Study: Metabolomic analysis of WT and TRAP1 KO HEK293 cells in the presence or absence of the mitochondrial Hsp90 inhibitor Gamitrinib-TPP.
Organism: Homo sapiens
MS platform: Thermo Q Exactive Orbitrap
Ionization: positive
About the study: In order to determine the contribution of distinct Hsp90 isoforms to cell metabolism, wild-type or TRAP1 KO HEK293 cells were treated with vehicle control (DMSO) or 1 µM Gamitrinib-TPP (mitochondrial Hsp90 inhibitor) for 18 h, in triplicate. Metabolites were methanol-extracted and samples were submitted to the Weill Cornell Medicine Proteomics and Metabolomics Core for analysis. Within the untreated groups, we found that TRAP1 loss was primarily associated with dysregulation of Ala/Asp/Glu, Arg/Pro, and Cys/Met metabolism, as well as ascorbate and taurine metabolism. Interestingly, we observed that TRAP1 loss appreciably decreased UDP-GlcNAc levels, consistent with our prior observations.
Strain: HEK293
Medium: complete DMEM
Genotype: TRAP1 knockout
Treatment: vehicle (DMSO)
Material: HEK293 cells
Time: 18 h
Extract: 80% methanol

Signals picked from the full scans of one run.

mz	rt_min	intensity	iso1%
365.105	10.70	5.4e5	-
707.075	10.70	4.4e5	-
336.053	10.70	4.2e5	-
544.101	10.70	3.7e5	-
122.071	10.70	3.3e5	-
179.041	10.70	3.0e5	-
294.072	10.70	2.7e5	-
522.120	10.70	2.7e5	20
293.145	10.72	2.1e6	11
709.072	10.72	1.4e6	-
225.053	10.72	1.2e6	-
719.057	10.72	5.7e5	-
419.087	10.72	4.1e5	-
132.077	10.74	4.7e6	-
90.055	10.74	4.6e6	5
116.070	10.74	7.6e5	-
130.159	10.74	6.9e5	-
316.982	10.74	4.4e5	-
358.164	10.74	3.6e5	-
211.012	10.74	2.9e5	-
198.010	10.74	2.9e5	-
463.050	10.74	2.5e5	-
130.045	10.76	2.2e6	-
83.060	10.76	2.0e6	-
131.055	10.76	4.4e5	-
441.069	10.76	4.3e5	-
150.084	10.76	4.2e5	-
185.960	10.76	3.4e5	-
712.066	10.76	2.8e5	-
147.071	10.78	5.9e6	-
169.986	10.78	1.5e6	-
131.047	10.78	1.2e6	-
361.182	10.78	4.3e5	-
130.063	10.78	2.9e5	-
193.058	10.78	2.5e5	-
169.058	10.80	3.7e7	5
185.032	10.80	5.9e6	6
90.055	10.80	5.3e6	4
315.127	10.80	2.0e6	16
151.047	10.80	1.9e6	-
152.031	10.80	1.4e6	-
124.087	10.80	9.8e5	-
316.054	10.80	9.7e5	-
338.037	10.80	6.2e5	-
234.077	10.80	4.1e5	-
506.088	10.80	3.2e5	-
212.095	10.82	3.7e6	9
104.070	10.82	1.7e6	-
337.109	10.82	8.0e5	-
178.059	10.82	4.5e5	-
527.142	10.82	4.3e5	-
191.040	10.84	3.8e6	7
359.091	10.84	7.4e5	9
207.014	10.84	7.3e5	-
147.058	10.84	4.4e5	-
86.096	10.86	2.2e6	-
170.058	10.88	7.6e6	4
248.035	10.88	9.6e5	-
291.118	10.88	7.4e5	12
118.086	10.90	3.3e6	5
104.071	10.90	2.4e6	4
318.129	10.90	1.7e6	13
273.108	10.90	2.9e5	-
248.999	10.90	2.7e5	-
309.129	10.92	1.2e7	12
133.061	10.92	8.5e6	4
155.043	10.92	2.1e6	-
125.071	10.92	7.1e5	-
284.079	10.92	4.7e5	11
80.948	10.92	3.6e5	-
192.039	10.92	2.8e5	-
100.112	10.92	2.6e5	-
76.039	10.94	5.5e6	2
114.091	10.94	2.3e6	-
177.025	10.94	1.4e6	4
117.066	10.94	5.3e5	-
123.055	10.96	5.1e5	-
106.050	10.98	3.0e5	-
686.098	11.00	6.0e5	-
664.116	11.02	2.8e6	24
76.039	11.02	2.2e6	-
347.085	11.06	9.6e5	12
331.111	11.08	7.2e6	12
353.093	11.08	3.7e5	13
227.114	11.12	8.3e5	9
150.014	11.19	6.4e5	3
272.080	11.19	4.8e5	7
216.063	11.19	3.0e5	-
106.050	11.23	2.8e6	3
260.074	11.23	2.3e6	9
198.085	11.23	6.5e5	8
365.105	11.25	2.8e5	15
176.103	11.29	3.1e6	7
238.092	11.29	1.2e6	9
159.076	11.29	8.6e5	7
352.054	11.29	3.8e5	11
290.084	11.29	3.6e5	8
330.073	11.31	3.2e6	11
268.102	11.31	4.5e5	12
346.047	11.31	4.2e5	-
348.070	11.31	3.6e5	9
666.131	11.31	2.8e5	25
83.060	11.35	2.0e6	-
637.156	11.35	2.8e5	30
179.049	11.39	5.0e5	-
308.109	11.39	3.4e5	-
615.174	11.41	6.4e5	27
308.091	11.43	5.2e7	11
184.059	11.43	4.0e5	-
367.139	11.45	5.2e7	10
491.157	11.45	3.5e6	20
427.106	11.45	3.3e6	15
184.064	11.45	2.2e6	-
184.080	11.45	1.5e6	-
184.062	11.45	9.2e5	-
696.204	11.45	3.5e5	-
428.179	11.47	4.4e5	25
184.057	11.47	2.9e5	-
83.060	11.49	2.1e6	-
156.042	11.49	1.2e6	-
185.070	11.49	1.1e6	4
395.161	11.49	4.9e5	10
184.073	11.51	3.1e8	6
98.984	11.51	2.5e5	-
114.091	11.53	2.0e6	-
513.139	11.53	1.8e6	23
339.108	11.53	1.3e6	-
245.113	11.53	9.1e5	-
125.000	11.53	7.5e5	-
130.159	11.53	5.3e5	-
166.026	11.53	3.0e5	-
148.054	11.55	1.3e6	-
148.051	11.55	3.6e5	-
263.049	11.55	3.2e5	-
186.077	11.57	2.4e6	-
264.047	11.57	3.9e5	-
535.120	11.57	2.9e5	10
102.055	11.59	2.7e6	5
184.084	11.59	8.7e5	-
98.984	11.59	2.9e5	-
184.089	11.59	2.9e5	-
389.121	11.61	7.8e5	12
148.060	11.63	2.1e8	0
130.050	11.63	3.1e7	5
149.064	11.63	1.3e7	2
262.050	11.63	1.0e7	4
171.076	11.63	2.6e6	9
114.091	11.63	2.2e6	-
84.044	11.63	2.0e6	4
399.144	11.63	1.5e6	18
353.108	11.63	8.4e5	-
471.141	11.63	5.1e5	-
131.034	11.63	3.9e5	-
126.022	11.63	3.5e5	-
297.588	11.63	2.6e5	-
206.055	11.65	6.3e6	6
288.074	11.65	4.8e6	10
102.055	11.65	2.4e6	5
435.127	11.65	1.0e6	14
340.028	11.67	4.9e5	-
148.070	11.67	2.5e5	-
212.095	11.69	1.8e6	9
170.042	11.69	2.8e5	-
222.029	11.71	1.1e6	-
124.087	11.71	8.0e5	-
310.056	11.71	6.5e5	9
493.122	11.71	5.7e5	-
515.105	11.71	3.7e5	-
290.070	11.71	2.4e5	28
81.045	11.73	8.7e5	-
192.024	11.73	5.7e5	-
375.090	11.73	3.7e5	-
114.091	11.74	2.2e6	-
125.071	11.76	5.6e5	-
231.097	11.76	3.7e5	13
284.032	11.76	3.4e5	-
162.076	11.78	8.2e5	7
132.077	11.83	4.6e5	-
361.074	11.85	2.7e5	13
134.045	11.87	8.4e6	4
81.045	11.87	8.5e5	-
88.039	11.87	3.4e5	-
285.119	11.87	3.0e5	17
178.009	11.89	7.2e5	5
156.077	11.93	2.6e6	-
470.144	11.99	7.8e5	-
212.053	12.01	1.9e6	7
310.113	12.01	9.2e5	13
105.042	12.01	7.5e5	5
234.077	12.01	5.1e5	8
132.077	12.03	5.3e5	-
203.053	12.05	4.7e5	7
244.079	12.05	2.9e5	8
128.953	12.12	2.7e5	-
220.019	12.23	1.1e6	6
276.119	12.25	3.1e5	12
198.037	12.27	1.6e6	7
242.077	12.27	3.5e5	10
245.056	12.29	1.3e6	7
261.030	12.29	2.7e5	-
124.087	12.31	6.8e5	-
492.125	12.35	2.9e5	20
176.055	12.35	2.6e5	-
134.027	12.37	2.8e5	-
223.074	12.39	1.0e7	8
445.060	12.39	1.0e6	8
216.014	12.39	6.2e5	-
184.073	12.41	1.7e7	5
234.025	12.41	1.8e6	-
83.060	12.41	1.8e6	-
470.143	12.41	1.7e6	18
434.110	12.41	7.8e5	15
656.096	12.41	4.9e5	14
212.043	12.43	6.0e7	4
423.078	12.43	3.9e6	9
132.077	12.43	3.3e6	5
634.114	12.43	9.6e5	17
213.040	12.43	6.2e5	-
290.020	12.43	3.2e5	-
195.016	12.43	2.8e5	-
845.150	12.43	2.7e5	27
395.109	12.45	4.4e5	10
337.171	12.47	3.8e6	13
262.050	12.47	2.2e6	4
212.095	12.47	1.8e6	7
212.032	12.47	3.9e5	4
423.130	12.47	3.7e5	10
295.150	12.47	2.6e5	15
83.060	12.49	1.7e6	-
124.087	12.49	6.6e5	10
114.066	12.49	3.2e5	-
309.165	12.53	1.4e6	15
263.123	12.53	3.7e5	12
205.082	12.55	2.7e5	-
428.036	12.57	1.1e6	11
608.088	12.60	1.8e6	21
625.115	12.60	6.2e5	20
385.127	12.60	5.5e5	15
630.070	12.62	4.3e5	19
204.087	12.70	4.0e6	9
186.076	12.70	1.1e6	9
138.055	12.70	5.4e5	7
83.060	12.74	1.2e6	-
191.066	12.77	3.1e5	8
146.027	12.79	8.2e5	6
192.032	12.81	5.8e6	6
433.887	12.81	3.9e5	6
416.860	12.83	6.7e5	-
336.894	12.83	3.4e5	7
438.842	12.85	6.8e5	6
243.026	12.92	4.8e5	7
283.019	12.96	2.8e5	7
261.037	13.02	3.5e5	7
358.876	13.07	2.6e5	-
310.113	13.24	5.0e6	13
292.102	13.24	3.2e5	12
186.016	13.31	4.5e5	3
584.089	13.50	4.7e5	18
278.063	13.57	5.0e5	8
261.037	13.57	3.8e5	7
283.019	13.57	3.3e5	7
243.026	13.57	2.4e5	-
181.028	13.59	4.6e5	-
508.003	13.61	5.1e6	11
529.986	13.61	7.0e5	11
525.029	13.61	3.1e5	13
570.999	13.61	3.0e5	27
222.055	13.61	2.9e5	-
405.009	13.61	2.7e5	-
247.094	13.67	4.1e5	10
136.062	13.72	9.5e5	6
422.036	13.74	4.1e5	12
277.103	13.78	3.6e5	11
81.045	13.91	5.7e5	-
203.150	14.00	5.8e5	9
274.014	14.00	2.4e5	-
613.159	14.09	2.7e6	25
635.141	14.09	4.8e5	23
277.103	14.35	3.1e5	10
327.080	14.37	1.7e6	12
343.054	14.37	2.6e5	13
305.098	14.39	1.8e6	12
263.087	14.52	1.1e6	9
189.160	14.52	3.3e5	10
249.072	14.61	3.9e5	10
183.965	14.66	3.1e5	-
142.939	14.70	3.7e5	-
506.958	14.79	4.2e5	10
502.002	14.81	1.4e6	11
484.976	14.81	6.0e5	11
483.992	15.07	5.5e5	10
147.076	15.14	4.0e5	-
236.998	15.18	2.4e5	8
133.097	15.27	1.2e6	-
116.071	15.29	3.1e5	6
142.948	15.75	5.8e5	-
523.998	15.86	3.3e5	14
130.086	16.41	3.1e6	-
147.113	16.43	1.2e7	0
169.095	16.43	3.8e5	7
191.077	16.43	3.7e5	7
148.116	16.46	8.5e5	2
164.930	16.78	2.8e5	-
197.101	16.98	3.5e5	8
130.098	16.98	3.2e5	-
175.119	17.00	2.7e7	7
123.055	17.00	3.8e5	-
176.116	17.00	3.7e5	7
322.077	17.42	1.8e6	13
344.059	17.42	1.4e6	13
366.041	17.42	2.5e5	13
102.128	18.65	2.6e5	-
123.055	18.91	3.6e5	-
128.954	18.96	4.7e5	-
227.061	18.96	2.7e5	-
136.062	20.72	3.1e5	6
104.992	20.72	2.5e5	-
124.087	20.74	5.9e5	10
124.087	21.04	6.5e5	10
124.087	21.29	4.5e5	-
149.082	21.45	1.8e6	-
115.077	21.45	5.6e5	-
101.096	21.47	5.0e6	-
87.080	21.47	2.7e6	-
129.127	21.47	2.5e6	-
98.096	21.47	1.8e6	-
73.047	21.47	8.5e5	-
115.073	21.47	5.7e5	-
84.081	21.49	9.6e6	-
83.060	21.49	2.3e6	5
97.063	21.49	8.2e5	-
114.066	21.49	4.7e5	-
110.071	21.49	4.5e5	-
114.103	21.49	4.2e5	-
122.071	21.49	4.1e5	-
95.060	21.49	3.1e5	-
87.092	21.51	5.2e6	-
85.076	21.51	4.4e6	-
223.063	21.51	3.2e6	-
297.082	21.51	3.0e6	-
101.071	21.51	2.6e6	4
128.118	21.51	2.6e6	-
126.102	21.51	2.6e6	-
112.087	21.51	1.5e6	5
130.097	21.51	1.5e6	-
102.055	21.51	1.2e6	-
111.092	21.51	1.1e6	-
89.071	21.51	1.1e6	-
145.097	21.51	1.0e6	-
113.071	21.51	9.2e5	9
74.096	21.51	8.3e5	-
299.062	21.51	8.2e5	-
117.066	21.51	7.9e5	-
142.098	21.51	7.5e5	-
128.082	21.51	7.3e5	-
153.113	21.51	6.8e5	-
156.077	21.51	6.4e5	-
119.082	21.51	6.0e5	-
151.098	21.51	6.0e5	-
372.319	21.51	5.9e5	-
75.055	21.51	5.7e5	-
298.081	21.51	5.5e5	-
97.076	21.51	5.4e5	-
136.087	21.51	5.4e5	-
127.087	21.51	5.1e5	-
165.113	21.51	5.1e5	-
144.113	21.51	4.9e5	-
103.050	21.51	4.6e5	-
113.107	21.51	4.5e5	-
118.086	21.51	4.4e5	-
138.103	21.51	4.4e5	-
299.079	21.51	4.3e5	17
115.087	21.51	4.2e5	-
133.061	21.51	4.2e5	-
224.063	21.51	4.1e5	9
322.077	21.51	4.1e5	20
167.129	21.51	4.0e5	-
118.050	21.51	4.0e5	-
88.076	21.51	3.9e5	-
147.076	21.51	3.9e5	-
220.181	21.51	3.8e5	-
139.098	21.51	3.8e5	-
138.066	21.51	3.7e5	-
99.092	21.51	3.6e5	-
131.081	21.51	3.6e5	-
100.087	21.51	3.5e5	-
129.102	21.51	3.5e5	-
154.097	21.51	3.4e5	-
124.051	21.51	3.1e5	-
102.066	21.51	3.1e5	-
169.108	21.51	3.1e5	-
130.134	21.51	3.0e5	-
76.039	21.51	2.9e5	-
169.145	21.51	2.9e5	-
143.081	21.51	2.9e5	-
146.092	21.51	2.8e5	-
130.159	21.51	2.7e5	-
391.284	21.51	2.7e5	-
140.118	21.51	2.7e5	-
152.118	21.51	2.6e5	-
